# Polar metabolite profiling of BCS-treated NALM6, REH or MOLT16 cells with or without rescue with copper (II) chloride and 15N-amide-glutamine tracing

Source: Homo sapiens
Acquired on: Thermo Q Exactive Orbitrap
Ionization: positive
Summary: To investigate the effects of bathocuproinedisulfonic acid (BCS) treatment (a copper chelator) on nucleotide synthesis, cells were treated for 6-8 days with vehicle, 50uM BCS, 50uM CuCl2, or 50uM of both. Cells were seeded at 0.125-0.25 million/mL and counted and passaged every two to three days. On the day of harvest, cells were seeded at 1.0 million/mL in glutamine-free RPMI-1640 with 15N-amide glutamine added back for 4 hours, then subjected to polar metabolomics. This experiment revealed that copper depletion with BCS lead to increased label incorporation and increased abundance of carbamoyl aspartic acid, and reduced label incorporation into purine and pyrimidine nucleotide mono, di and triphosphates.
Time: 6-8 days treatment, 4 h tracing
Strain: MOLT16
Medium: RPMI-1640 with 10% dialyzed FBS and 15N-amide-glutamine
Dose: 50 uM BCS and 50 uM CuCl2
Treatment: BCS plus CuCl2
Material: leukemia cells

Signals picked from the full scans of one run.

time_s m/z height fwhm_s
790 988.587 8.2e4 9
790 405.008 7.8e4 15
790 988.704 6.3e4 26
791 586.993 2.9e5 20
791 563.975 2.1e5 21
791 567.945 1.6e5 20
791 317.049 9.6e4 17
791 171.029 6.7e4 20
791 585.959 5.8e4 18
793 380.081 7.7e5 17
793 545.966 5.8e5 20
793 386.071 1.1e5 18
793 988.643 9.7e4 18
793 482.114 9.5e4 15
793 598.068 7.5e4 14
793 421.108 7.3e4 14
793 358.076 7.1e4 15
793 327.033 6.8e4 17
794 345.044 4.7e5 17
794 401.010 4.7e5 18
794 562.992 1.4e5 21
796 407.019 1.5e5 18
796 605.005 7.7e4 20
796 286.055 6.4e4 18
796 153.018 6.1e4 15
797 347.071 8.8e5 14
797 369.052 2.7e5 15
799 368.081 1.1e5 20
799 373.036 8.9e4 20
800 161.129 3.6e5 20
800 144.102 1.7e5 23
800 152.057 1.4e5 72
800 513.120 8.3e4 15
800 518.075 6.5e4 15
803 520.105 2.4e5 18
807 331.028 1.6e5 17
807 386.995 6.0e4 20
808 366.065 8.4e5 20
810 371.020 5.2e5 18
811 348.055 1.4e5 18
811 393.003 1.4e5 18
813 188.176 8.3e4 110
813 710.360 6.1e4 50
816 474.085 1.5e5 55
817 993.704 7.4e4 108
819 221.003 7.5e4 38
820 440.094 5.7e4 23
823 234.982 2.5e5 14
823 172.982 1.1e5 23
823 256.964 7.6e4 17
828 127.062 6.5e4 82
829 621.565 6.3e4 18
831 828.087 5.9e4 84
833 347.071 3.4e5 15
833 369.052 8.9e4 15
833 710.217 8.5e4 29
833 289.247 6.6e4 132
836 246.181 7.1e5 21
836 367.133 7.0e5 12
836 710.074 1.2e5 54
836 385.071 1.0e5 15
836 709.788 9.1e4 52
836 687.106 7.4e4 9
836 714.724 7.4e4 11
837 360.031 7.8e5 12
837 366.039 6.3e5 15
837 304.065 6.1e5 14
837 665.127 4.0e5 9
837 388.021 2.0e5 17
837 286.055 1.4e5 15
837 212.056 1.4e5 14
837 382.013 9.4e4 17
837 714.806 9.0e4 15
837 407.053 8.3e4 14
837 621.315 7.6e4 34
837 380.128 6.1e4 11
837 464.004 5.8e4 14
839 276.070 2.4e5 14
839 194.045 2.1e5 14
839 258.060 1.3e5 14
839 468.182 7.9e4 11
839 621.440 7.9e4 37
840 129.102 1.7e5 26
840 247.184 1.1e5 18
840 476.196 9.1e4 14
840 154.130 7.4e4 18
840 203.103 6.4e4 53
840 993.904 6.3e4 21
842 84.081 1.3e5 18
842 308.060 5.9e4 17
842 709.644 5.8e4 38
843 154.124 2.5e5 20
843 137.117 1.3e5 18
845 88.076 6.6e5 30
845 90.095 1.5e5 18
845 136.100 1.2e5 21
845 169.095 1.0e5 18
846 403.047 1.2e5 21
846 443.094 1.1e5 37
846 714.640 6.6e4 40
848 199.091 1.8e5 21
848 191.077 1.4e5 21
849 177.109 1.4e5 23
852 828.254 6.9e4 14
857 102.055 4.6e5 32
857 266.172 7.4e4 66
862 295.210 5.9e4 407
865 70.065 2.0e5 8
866 709.930 1.1e5 29
866 185.118 8.0e4 9
868 175.111 4.1e5 9
868 393.003 5.8e4 26
869 366.065 2.5e5 20
869 175.108 1.8e5 26
869 371.020 1.6e5 17
869 558.986 6.2e4 18
871 146.165 9.0e5 50
871 175.057 9.6e4 14
871 349.038 7.3e4 26
871 74.024 5.8e4 15
872 138.105 2.0e5 8
872 72.081 8.6e4 30
872 124.041 7.9e4 294
872 175.143 5.9e4 15
874 88.076 6.7e5 18
874 175.129 2.4e5 26
874 228.232 9.0e4 493
874 73.063 8.3e4 24
874 185.139 6.1e4 27
875 175.112 5.7e5 21
875 116.071 3.1e5 29
875 253.096 2.2e5 26
875 212.165 1.8e5 495
875 175.181 1.5e5 12
875 393.289 1.2e5 511
875 309.226 1.2e5 504
875 213.075 9.3e4 23
875 175.104 9.3e4 26
875 122.085 7.3e4 24
875 131.129 6.4e4 24
877 184.124 9.4e5 27
877 130.098 8.3e5 26
877 219.083 7.0e5 21
877 70.065 4.5e5 23
877 185.119 1.7e5 29
877 179.091 1.5e5 24
877 238.114 1.4e5 26
877 371.211 1.4e5 14
877 237.080 9.9e4 21
877 259.074 7.9e4 24
877 993.302 6.7e4 30
877 349.229 6.2e4 14
877 279.092 5.9e4 418
878 122.097 3.9e5 308
878 167.104 2.4e5 24
878 138.106 1.9e5 18
878 185.136 1.6e5 26
878 157.109 1.3e5 26
878 235.056 1.1e5 20
878 391.051 9.6e4 26
878 198.149 9.2e4 477
878 241.064 8.5e4 21
878 381.219 7.2e4 14
878 440.094 6.8e4 24
878 214.180 6.7e4 402
878 393.193 5.9e4 11
878 449.336 5.9e4 135
880 146.165 9.0e5 17
880 175.111 6.6e5 17
880 229.091 1.7e5 20
880 75.075 1.2e5 12
880 219.109 1.1e5 18
880 325.046 9.2e4 12
880 186.134 8.1e4 32
880 119.090 8.1e4 461
880 180.075 7.9e4 18
880 284.294 6.3e4 50
880 263.104 6.1e4 21
881 175.125 3.7e5 26
881 184.130 3.7e5 24
881 207.109 3.4e5 23
881 315.173 1.5e5 355
881 185.134 1.0e5 27
881 202.181 8.7e4 167
881 177.119 7.8e4 24
881 428.035 7.1e4 17
881 159.096 6.5e4 30
881 247.088 6.3e4 39
883 187.132 1.0e5 21
883 75.100 6.7e4 210
884 436.341 5.8e4 208
886 327.007 1.3e5 501
887 102.055 4.2e5 8
887 175.058 9.5e4 21
889 75.076 8.4e4 12
892 130.050 2.0e5 261
892 155.107 7.3e4 382
893 521.064 1.7e5 20
896 88.076 6.2e5 11
902 102.055 4.5e5 310
915 218.186 1.4e5 127
927 403.042 9.8e4 15
927 407.998 6.0e4 17
929 246.000 7.3e4 183
929 165.068 6.2e4 306
950 456.938 3.1e5 22
952 429.999 1.5e5 22
953 434.955 1.4e5 18
953 391.959 8.8e4 295
955 230.027 8.8e4 159
955 478.920 6.1e4 23
963 190.050 1.2e5 518
966 116.046 6.3e4 49
979 207.098 8.8e4 39
979 180.045 7.3e4 248
989 798.994 1.0e5 32
990 236.124 1.0e5 34
992 88.076 7.1e5 137
993 230.175 6.8e4 456
996 322.909 1.5e5 239
998 400.886 1.3e5 246
1003 396.914 1.2e5 268
1004 256.263 9.7e4 425
1010 304.898 1.3e5 263
1017 142.948 6.2e4 286
1021 172.134 2.5e5 481
1026 244.190 5.9e5 492
1026 289.247 1.2e5 99
1026 382.875 9.9e4 239
1027 276.195 1.5e5 493
1027 90.091 7.6e4 439
1027 180.175 6.1e4 404
1040 177.087 9.8e4 34
1046 334.960 7.8e4 182
1047 163.076 5.9e4 320
1051 145.061 6.8e4 37
1052 164.103 1.6e5 62
1052 256.983 1.0e5 211
1054 280.983 8.7e4 224
1054 390.876 6.5e4 145
1058 375.936 2.1e5 219
1060 378.899 1.3e5 194
1060 274.993 1.2e5 210
1063 257.967 6.0e4 159
1064 233.967 7.0e4 158
1068 278.902 9.7e4 239
1069 452.880 1.7e5 159
1069 346.980 7.7e4 185
1071 311.944 1.1e5 201
1071 218.936 7.2e4 233
1071 182.078 6.0e4 245
1072 141.051 6.2e4 303
1072 302.243 5.7e4 89
1077 166.065 7.0e4 245
1080 351.936 2.5e5 161
1085 122.006 1.0e5 239
1085 221.017 9.4e4 234
1085 393.946 6.4e4 141
1086 198.001 1.1e5 153
1088 440.942 1.2e5 42
1089 197.017 1.7e5 162
1092 462.925 6.5e4 29
1094 244.932 1.2e5 243
1095 273.959 1.1e5 134
1095 135.077 8.7e4 28
1103 297.959 2.0e5 164
1106 374.902 4.3e5 137
1106 140.959 8.5e4 230
1108 161.050 1.3e5 170
1109 300.884 6.6e4 131
1112 120.972 8.5e4 133
1112 219.983 6.2e4 91
1114 143.040 3.2e5 259
1114 418.892 8.5e4 96
1114 375.902 6.8e4 111
1115 422.866 1.2e5 71
1115 438.840 1.2e5 100
1115 274.943 6.6e4 107
1115 360.863 5.7e4 43
1117 344.891 7.9e4 170
1117 162.929 6.4e4 141
1117 460.823 6.0e4 28
1118 144.928 6.2e5 73
1118 296.925 2.6e5 43
1118 202.922 1.5e5 45
1118 266.914 9.8e4 48
1118 164.930 8.5e4 51
1118 366.872 6.9e4 37
1120 186.944 3.7e5 48
1120 226.937 2.4e5 18
1120 250.891 1.8e5 17
1120 202.934 1.1e5 23
1120 362.897 1.1e5 20
1120 218.949 1.0e5 28
1120 119.040 9.8e4 168
1120 400.855 9.3e4 14
1120 300.896 7.0e4 14
1122 292.907 2.2e5 11
1122 290.883 1.7e5 12
1122 308.885 7.1e4 15
1122 374.856 6.8e4 9
1122 550.813 5.9e4 8
1122 462.819 5.7e4 15
1123 464.843 1.7e5 9
1123 398.871 1.4e5 9
1123 570.808 1.1e5 11
1123 396.847 7.9e4 11
1123 676.767 6.6e4 9
1126 75.055 6.7e4 193
1129 119.086 4.7e5 400
1129 130.958 4.6e5 4
1129 205.086 8.9e4 459
1131 129.139 3.2e5 292
1131 139.123 3.1e5 537
1131 217.104 7.6e4 6
1131 261.130 7.6e4 9
1131 121.028 7.0e4 9
1131 793.762 6.9e4 6
1131 531.816 6.5e4 11
1132 290.240 1.2e5 239
1132 215.223 1.1e5 32
1132 151.097 9.1e4 461
1132 219.174 9.0e4 12
1132 273.167 8.6e4 7
1132 206.943 8.1e4 7
1132 949.760 6.8e4 7
1132 112.112 6.1e4 298
1134 128.946 4.8e5 4
1134 378.877 1.2e5 7
1134 268.892 1.1e5 6
1135 84.963 3.4e5 7
1135 288.195 1.6e5 107
1135 72.758 1.1e5 6
1136 332.868 3.5e5 35
1138 226.905 2.2e5 7
1138 115.123 1.9e5 9
1138 302.904 1.6e5 9
1139 128.961 8.3e5 32
1139 128.942 5.8e5 10
1139 426.867 5.5e5 26
1139 169.980 3.2e5 35
1139 961.726 3.0e5 13
1139 750.297 2.8e5 9
1139 159.169 2.5e5 69
1139 70.315 2.4e5 20
1139 845.770 2.3e5 28
1139 79.646 2.2e5 19
1139 77.642 1.9e5 23
1141 72.758 3.3e5 14
1141 762.758 2.8e5 22
1141 613.336 2.5e5 29
1141 73.196 2.1e5 22
1141 193.131 2.1e5 14
1141 70.753 1.7e5 23
1141 425.286 1.7e5 15
1141 88.978 1.7e5 10
1142 169.949 7.9e5 33
1142 633.847 7.9e5 22
1142 487.868 7.2e5 25
1142 128.963 7.0e5 35
1142 84.963 6.5e5 9
1142 128.969 6.4e5 10
1142 761.789 3.4e5 28
1142 104.008 3.3e5 38
1142 835.754 3.0e5 20
1142 949.260 2.6e5 19
1142 294.872 2.4e5 20
1142 542.323 2.4e5 12
1142 82.089 1.7e5 14
1144 895.781 9.3e5 22
1144 561.826 8.9e5 22
1144 645.809 8.2e5 26
1144 946.787 7.7e5 23
1144 559.854 7.5e5 23
1144 572.803 6.6e5 23
1144 549.870 6.6e5 22
1144 413.859 6.0e5 14
1144 320.903 4.8e5 29
1144 939.747 4.4e5 32
1144 747.827 4.2e5 12
1144 705.833 3.8e5 16
1144 593.806 3.8e5 29
1144 398.839 3.6e5 29
1144 824.762 3.3e5 19
1144 624.828 2.3e5 9
1144 105.042 2.1e5 33
1144 91.421 1.8e5 14
1144 199.145 1.3e5 490
1145 729.788 9.3e5 9
1145 718.799 8.9e5 20
1145 959.751 8.2e5 26
1145 625.782 6.9e5 10
1145 528.856 6.1e5 23
1145 854.288 5.5e5 16
1145 751.767 5.0e5 14
1145 870.697 4.8e5 20
1145 418.960 4.7e5 25
1145 897.753 4.2e5 16
1145 865.280 4.0e5 20
1145 298.921 4.0e5 22
